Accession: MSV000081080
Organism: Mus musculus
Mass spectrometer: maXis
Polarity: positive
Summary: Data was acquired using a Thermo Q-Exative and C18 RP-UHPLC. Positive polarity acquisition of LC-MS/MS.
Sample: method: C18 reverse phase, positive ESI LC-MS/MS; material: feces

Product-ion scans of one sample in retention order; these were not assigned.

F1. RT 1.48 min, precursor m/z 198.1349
mz,intensity
107.0247,13
107.0823,10
116.9758,9
120.9519,14
128.9536,9
138.9489,29
140.9480,9
141.9694,11
156.9636,36
157.0601,10
157.9594,9
160.9607,11
167.9198,9
174.0046,11
174.9737,100
176.9779,19
177.0492,9
178.9270,9

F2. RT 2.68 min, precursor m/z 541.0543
mz,intensity
108.0440,18
109.0443,3
115.0082,3
156.0112,100
157.0142,14
158.0069,6
177.9753,3
206.0614,3
259.0749,3
271.0326,62
272.0333,12
273.0278,3
294.0142,3
326.9899,3
344.9972,5
348.0874,3
363.0115,4
421.8263,4

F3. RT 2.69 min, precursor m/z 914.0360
mz,intensity
136.0630,8
147.0717,5
182.9971,5
293.0126,100
294.0135,14
295.0065,17
311.0229,12
315.9909,5
334.0379,6
388.0385,5
469.9319,5
552.8987,6
601.4113,5
642.8486,6
644.0063,16
646.0145,7
683.8613,5
703.8117,5

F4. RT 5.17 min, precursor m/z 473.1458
mz,intensity
117.0899,12
158.9669,12
171.0177,10
209.0072,11
234.8975,10
254.8940,12
286.9064,12
289.9822,10
306.8874,14
319.1015,11
321.9737,12
322.8983,11
331.2246,11
379.9014,10
402.8376,12
409.1749,86
410.1786,22
473.1429,100

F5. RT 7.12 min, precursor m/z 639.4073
mz,intensity
107.9646,6
155.0115,6
186.9610,6
187.1024,6
270.0654,6
271.1511,6
323.2520,6
337.0570,7
339.2168,7
350.1083,7
357.2186,10
358.2755,6
415.8420,6
503.9109,6
562.5706,7
584.1042,6
602.9191,6
639.4074,100

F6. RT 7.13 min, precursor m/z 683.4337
mz,intensity
141.9482,8
196.0777,9
220.0548,8
265.1476,9
293.8236,9
301.1370,8
345.2361,13
355.1966,8
387.1739,13
404.0729,8
404.2367,8
418.8758,9
424.3087,9
429.1257,8
437.1795,8
450.9169,8
569.6229,8
683.4302,100

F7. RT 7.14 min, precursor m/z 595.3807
mz,intensity
140.9599,10
198.9919,7
213.0545,7
218.0776,7
224.0005,7
236.0324,8
243.1124,7
293.2140,7
297.1281,8
301.1442,8
315.2001,9
331.1812,7
335.0891,7
386.0365,9
427.8582,8
432.1042,8
576.8099,7
595.3818,100

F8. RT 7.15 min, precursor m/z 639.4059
mz,intensity
88.9792,6
119.0882,6
293.8884,6
297.0664,7
337.2103,8
339.2129,8
340.2229,6
348.4142,6
357.2313,6
375.2419,18
389.2146,7
426.3094,6
445.0934,6
472.0680,8
485.9251,6
532.2844,7
593.3123,6
639.4039,100

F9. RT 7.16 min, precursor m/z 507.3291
mz,intensity
127.0360,8
140.0762,6
141.9601,5
160.9886,6
177.0097,5
199.0901,6
201.1092,5
227.9991,6
250.9894,6
266.9350,6
320.2105,5
321.2002,6
355.2154,6
377.9820,6
401.8940,6
411.4875,6
505.3399,6
507.3282,100

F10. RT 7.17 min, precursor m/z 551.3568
mz,intensity
80.9497,9
127.0322,10
127.0531,9
185.0793,9
199.1406,13
201.0077,10
249.1848,12
253.0470,11
258.2854,10
280.8740,10
323.2572,17
333.9074,9
359.2809,9
400.1861,9
426.9335,9
430.1517,9
488.8216,10
551.3529,100

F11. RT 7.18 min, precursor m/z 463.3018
mz,intensity
112.0450,12
126.9971,13
127.0405,11
135.0055,11
150.0643,11
152.0532,14
163.1219,16
164.9266,12
222.9336,11
279.0844,12
320.1606,12
337.1592,13
339.2133,16
358.2884,12
359.0812,15
387.9958,11
394.9459,13
463.3053,100

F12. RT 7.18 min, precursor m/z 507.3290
mz,intensity
127.0400,10
157.0179,11
178.1250,13
178.9963,13
183.1183,11
203.0620,10
207.1331,11
229.0648,11
232.0837,12
242.1431,11
247.2461,10
251.0902,11
262.1432,11
323.2618,14
339.2250,23
432.1661,11
445.2318,10
507.3281,100

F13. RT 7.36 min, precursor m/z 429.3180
mz,intensity
107.0823,7
119.0860,7
135.1163,9
154.0748,6
157.0029,5
196.0588,6
247.0116,8
311.1823,5
311.2933,9
324.3252,10
325.3297,7
335.1945,6
345.2191,6
353.1911,5
355.1887,8
391.3549,6
397.3634,5
429.3182,100

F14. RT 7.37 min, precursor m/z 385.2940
mz,intensity
65.0139,10
80.9479,8
107.0494,8
147.9143,7
151.1475,7
159.0346,7
194.2336,7
219.1386,7
282.1380,7
296.9155,8
302.1659,8
324.2070,10
324.3267,21
325.3319,11
332.2258,7
371.2446,10
383.4330,9
385.2923,100

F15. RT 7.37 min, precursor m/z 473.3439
mz,intensity
96.0861,12
110.1361,14
151.0766,10
158.9769,12
173.0828,11
228.9546,11
242.9604,15
269.8138,12
342.2484,11
348.1395,10
352.1085,12
358.2114,13
374.2421,11
407.8940,12
410.8746,12
414.2543,10
449.1581,13
473.3450,100

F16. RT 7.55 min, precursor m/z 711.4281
mz,intensity
90.9743,10
126.0312,9
239.1057,10
248.2099,10
292.0170,11
340.9369,9
355.0094,10
367.1348,10
371.2218,10
385.8764,9
395.0883,10
412.1290,9
434.1895,10
462.2458,10
482.8057,10
531.8580,12
673.4061,9
711.4290,100

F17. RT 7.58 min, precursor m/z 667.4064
mz,intensity
152.9763,8
166.0959,8
211.0367,8
224.8969,8
268.0925,8
282.9635,10
309.1797,7
337.1847,8
338.9392,9
351.2586,9
428.0721,11
498.8498,8
530.3277,8
535.8540,9
543.6918,8
550.7977,8
599.1761,7
667.4034,100

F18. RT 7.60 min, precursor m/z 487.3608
mz,intensity
111.0812,11
112.0071,10
153.0894,10
163.0026,10
164.9347,14
177.0573,10
211.0656,10
242.1338,11
244.0742,9
301.1458,10
313.1387,11
315.1154,10
329.1547,12
339.2284,11
367.2108,11
402.8589,10
473.9498,10
487.3609,100

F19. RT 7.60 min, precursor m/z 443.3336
mz,intensity
123.0781,11
136.1721,9
139.0452,10
155.0685,10
164.9245,11
183.0726,9
184.9846,11
194.0869,10
197.9808,11
204.0120,9
266.9155,9
272.8823,10
278.2183,9
293.0880,10
338.2112,9
342.1823,9
385.1659,15
443.3314,100

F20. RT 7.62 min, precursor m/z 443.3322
mz,intensity
90.9762,8
114.0572,11
134.0647,8
164.9203,9
228.9997,8
245.0658,8
255.1543,9
302.0760,8
305.9095,8
317.2043,9
319.1973,9
329.1150,8
337.1773,9
339.2210,9
344.2003,8
364.8755,8
410.1697,8
443.3340,100

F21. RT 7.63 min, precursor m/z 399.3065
mz,intensity
95.0847,14
115.9568,16
116.9694,12
146.9801,11
151.0595,14
165.0547,11
167.9971,12
185.1901,11
188.1125,12
240.0163,13
283.1407,14
289.1533,14
305.8712,15
311.3787,12
326.9834,15
357.2376,18
397.1296,12
399.3081,100

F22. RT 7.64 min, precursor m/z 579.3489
mz,intensity
106.0746,11
185.1712,7
193.1187,7
236.9372,7
281.1157,7
301.1407,10
305.0929,7
316.1890,7
335.1144,7
345.1932,7
351.1728,7
365.1717,7
372.9319,7
393.2882,6
493.2519,14
497.0707,7
576.4200,11
579.3511,100

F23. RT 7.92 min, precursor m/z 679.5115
mz,intensity
120.0796,4
170.9996,4
213.9377,4
280.0419,4
296.0909,4
305.2440,15
306.2447,7
309.8550,4
340.2144,4
349.2323,6
349.2711,7
350.2425,4
351.2506,100
352.2535,24
353.2667,11
354.0795,5
355.8904,4
406.2180,4

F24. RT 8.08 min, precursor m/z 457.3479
mz,intensity
131.0867,8
135.0008,8
154.9397,10
158.9694,9
173.0122,9
181.0822,8
183.1183,8
227.1983,9
227.2291,9
255.1067,9
270.1111,9
327.2181,11
336.1815,8
388.3404,8
404.0888,8
405.0764,8
408.0145,8
457.3496,100

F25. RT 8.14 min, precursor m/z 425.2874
mz,intensity
71.0904,10
101.9550,11
116.9867,12
159.1125,12
174.0415,13
184.0289,10
191.1432,10
196.1308,11
258.1291,12
286.0251,11
289.1367,11
295.2003,11
324.3267,15
356.2129,12
377.2637,13
381.1426,11
423.2510,15
425.2862,100

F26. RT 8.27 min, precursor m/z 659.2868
mz,intensity
101.0956,2
115.0786,2
258.0331,3
301.1405,3
308.8512,2
315.1895,2
330.2412,2
332.0826,2
333.2175,2
356.3402,2
357.7790,2
365.2326,2
391.1655,4
426.9663,2
512.7991,2
583.2430,3
639.3110,2
659.2864,100

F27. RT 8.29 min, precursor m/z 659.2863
mz,intensity
132.9884,3
173.1012,3
247.2087,3
278.1852,3
320.9117,3
333.7113,3
337.0169,3
337.1046,6
344.8980,4
353.2549,4
484.2089,3
583.2495,4
594.6205,3
636.2784,3
639.3121,3
640.3284,5
657.3508,4
659.2864,100

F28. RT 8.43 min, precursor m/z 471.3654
mz,intensity
95.0502,8
95.0871,10
104.9922,8
132.9910,10
140.1256,10
176.1564,10
179.0149,8
193.1270,9
298.0814,9
325.2136,8
345.2043,9
356.2539,9
386.8258,10
392.0789,9
445.3744,9
456.2855,11
469.3172,10
471.3625,100

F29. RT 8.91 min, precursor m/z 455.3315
mz,intensity
151.1425,12
153.0622,14
158.9684,12
165.1210,10
171.1267,11
187.9434,10
188.0143,11
191.1346,10
194.0756,10
230.2437,9
301.0505,11
317.1156,9
321.2396,10
327.2313,9
366.2397,9
401.1805,9
417.6638,9
455.3327,100

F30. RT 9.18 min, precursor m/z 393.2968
mz,intensity
105.0350,4
121.0283,9
136.0386,7
149.0231,100
150.0254,8
150.0565,11
151.0307,4
163.0737,4
170.1012,4
178.0533,9
189.0080,4
197.0616,5
212.0864,4
277.1086,5
281.1840,5
299.1361,4
349.2389,6
393.2945,22

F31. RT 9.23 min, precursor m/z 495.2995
mz,intensity
147.0813,11
158.0735,13
158.9645,18
166.0934,11
214.0656,10
251.9983,9
253.1199,10
254.1013,9
286.0822,12
288.8798,10
311.1720,10
313.1530,10
313.2445,9
345.7958,9
351.2683,9
371.2143,10
373.8311,10
495.2989,100

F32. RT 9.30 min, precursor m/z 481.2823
mz,intensity
103.0095,11
154.0798,9
171.1035,10
179.1160,10
184.8843,11
207.1246,12
210.0416,11
241.2685,11
249.1440,11
256.2543,11
284.8125,9
285.2152,9
344.1304,12
417.4002,10
419.1159,11
422.2351,9
462.4637,13
481.2796,100

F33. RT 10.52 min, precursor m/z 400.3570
mz,intensity
123.0386,9
172.1364,13
201.0052,9
201.1264,9
203.0170,7
205.1953,9
211.1208,8
233.0763,8
238.0988,8
242.7347,7
277.0362,8
296.2930,7
311.2951,8
353.1844,7
355.1910,7
360.3223,8
398.2421,8
400.3553,100

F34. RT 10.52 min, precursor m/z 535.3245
mz,intensity
91.9822,15
116.9954,14
158.9703,12
163.0016,16
226.9441,12
251.8913,12
311.1934,14
318.8073,12
323.2169,14
343.8323,13
363.7871,24
381.8018,15
397.0591,13
398.8040,12
401.2572,12
503.3051,12
529.9670,13
535.3250,100

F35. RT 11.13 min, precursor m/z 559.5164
mz,intensity
158.9651,14
165.0550,12
177.0100,12
193.0067,11
213.0519,11
255.0547,11
256.0560,11
300.9547,11
314.1744,10
354.9837,11
355.1485,10
371.1075,13
393.4191,14
403.0273,13
474.8848,12
488.0711,10
557.4202,11
559.5134,100

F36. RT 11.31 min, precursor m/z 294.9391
mz,intensity
113.0596,14
115.9270,11
115.9634,100
117.9591,73
118.9610,12
119.8532,11
119.9546,27
121.9538,10
133.9750,24
147.9726,10
158.9644,10
158.9847,10
175.0370,10
201.0445,11
205.9734,10
229.9591,31
233.1309,12
254.2818,10

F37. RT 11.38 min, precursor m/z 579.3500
mz,intensity
105.0331,18
163.9916,14
174.0416,16
215.0324,15
237.9699,13
255.0634,13
273.0797,14
307.0480,13
313.2130,15
315.1863,16
317.1021,14
327.2220,40
328.2361,20
441.1644,14
445.0436,13
445.1635,13
494.1549,13
579.3546,100

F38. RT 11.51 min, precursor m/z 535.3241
mz,intensity
61.0187,10
108.9753,12
162.9957,20
165.0194,11
170.0498,11
171.1221,11
212.0725,12
219.1422,11
256.2231,12
287.1631,10
291.1623,10
301.2084,11
309.0582,11
343.2321,10
354.1044,14
391.3206,11
489.3681,13
535.3243,100

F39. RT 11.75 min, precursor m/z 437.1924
mz,intensity
97.0691,12
121.1015,10
173.0990,11
174.0104,12
203.0285,10
233.0718,12
239.9801,12
301.1516,12
302.0562,11
304.1273,12
313.1572,11
316.1016,11
325.2086,17
327.2236,10
338.2597,11
373.0674,11
421.2849,11
437.1933,100

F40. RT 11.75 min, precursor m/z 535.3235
mz,intensity
90.9818,12
110.0822,12
162.9986,12
172.9631,11
193.0475,12
195.8974,12
205.0105,11
207.0261,11
217.0519,11
232.9796,12
234.0884,11
281.0780,13
299.2001,11
312.9708,12
379.8133,11
401.1382,11
533.3167,14
535.3218,100

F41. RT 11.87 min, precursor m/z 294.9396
mz,intensity
50.9649,9
92.9016,10
104.9273,11
115.9637,100
117.9579,77
119.9529,33
133.1068,10
133.9752,22
135.9684,9
158.9671,10
160.0343,13
187.0973,9
187.2197,9
211.9435,11
218.8802,10
229.9575,15
247.9692,22
255.2882,10

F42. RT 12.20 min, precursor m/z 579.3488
mz,intensity
120.9919,10
199.0510,10
233.0915,10
255.0616,11
268.8354,12
283.2708,11
327.2281,14
328.2359,11
335.0203,10
343.2330,10
357.1254,12
363.2033,10
372.8480,10
373.2255,17
416.8606,10
441.2228,10
576.0611,11
579.3498,100

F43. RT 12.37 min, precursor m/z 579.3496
mz,intensity
67.0380,11
158.9646,9
181.0074,10
197.0450,13
206.9931,11
217.7579,11
221.0076,12
233.0762,9
235.0806,11
255.0688,20
268.7474,9
278.1920,9
327.2230,16
341.2859,10
373.2247,15
389.1914,11
473.1530,12
579.3453,100

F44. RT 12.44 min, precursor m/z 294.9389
mz,intensity
90.9766,12
98.9762,14
115.9647,100
116.9708,23
117.9586,64
118.9638,10
119.9555,28
121.9526,10
133.9801,15
135.9645,20
169.9434,10
210.1025,10
211.9459,16
227.0310,11
229.9581,15
231.9670,10
232.9884,11
250.1339,14

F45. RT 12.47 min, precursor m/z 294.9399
mz,intensity
90.9746,11
101.0660,8
115.9634,100
116.9750,8
117.9599,50
117.9836,10
118.9650,12
119.9583,37
130.9484,8
133.9726,9
135.9741,12
148.9637,9
158.9666,8
215.1467,8
229.9639,9
247.9687,9
254.2885,11
293.1422,8

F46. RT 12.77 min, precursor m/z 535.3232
mz,intensity
148.9826,12
174.8636,16
235.0535,11
237.0571,14
255.0628,11
256.0674,11
298.0820,11
299.1263,11
301.1515,14
301.2239,11
315.1866,11
355.2071,11
395.8005,11
431.2665,11
464.1591,11
493.8505,11
532.4016,12
535.3218,100

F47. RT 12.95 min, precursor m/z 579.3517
mz,intensity
249.0413,10
299.2402,12
311.1694,10
313.0518,10
343.2238,10
362.2007,10
368.9627,10
373.2561,11
375.0476,12
391.1400,9
393.1963,12
403.1436,10
436.1149,9
439.3508,10
440.1929,16
445.1829,10
568.2970,10
579.3490,100

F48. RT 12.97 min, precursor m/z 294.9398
mz,intensity
95.0876,9
100.0475,11
115.9652,100
117.9610,53
119.9543,16
126.0587,10
133.9760,18
135.9705,30
144.0148,12
158.9646,20
161.1283,9
166.9897,10
198.1023,11
211.9449,16
226.0804,10
247.9673,20
254.2847,21
255.2893,11

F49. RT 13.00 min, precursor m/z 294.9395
mz,intensity
90.9765,9
115.9640,100
116.9712,10
117.9595,75
123.1160,12
133.9780,15
145.9653,8
153.0629,10
156.9910,10
158.9660,16
196.0867,9
197.0790,9
211.9458,10
229.9608,12
247.9727,15
248.9692,9
250.1657,11
254.2818,17

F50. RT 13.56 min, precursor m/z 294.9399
mz,intensity
57.9447,7
115.9639,100
116.9748,8
117.9601,51
117.9817,9
119.9555,7
132.1067,6
133.9732,18
158.9650,11
160.9589,8
165.0554,6
190.1063,7
190.8745,7
223.0918,7
229.9622,13
251.1699,7
254.2824,8
255.3078,8

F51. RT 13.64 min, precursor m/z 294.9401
mz,intensity
76.9353,12
93.0225,10
108.0600,10
115.9645,100
116.9892,10
117.9602,61
118.9580,17
119.9544,9
128.9609,9
132.9648,9
135.9688,15
140.1073,10
143.9619,8
147.0867,18
156.9885,12
158.9639,23
229.9605,14
254.2817,18
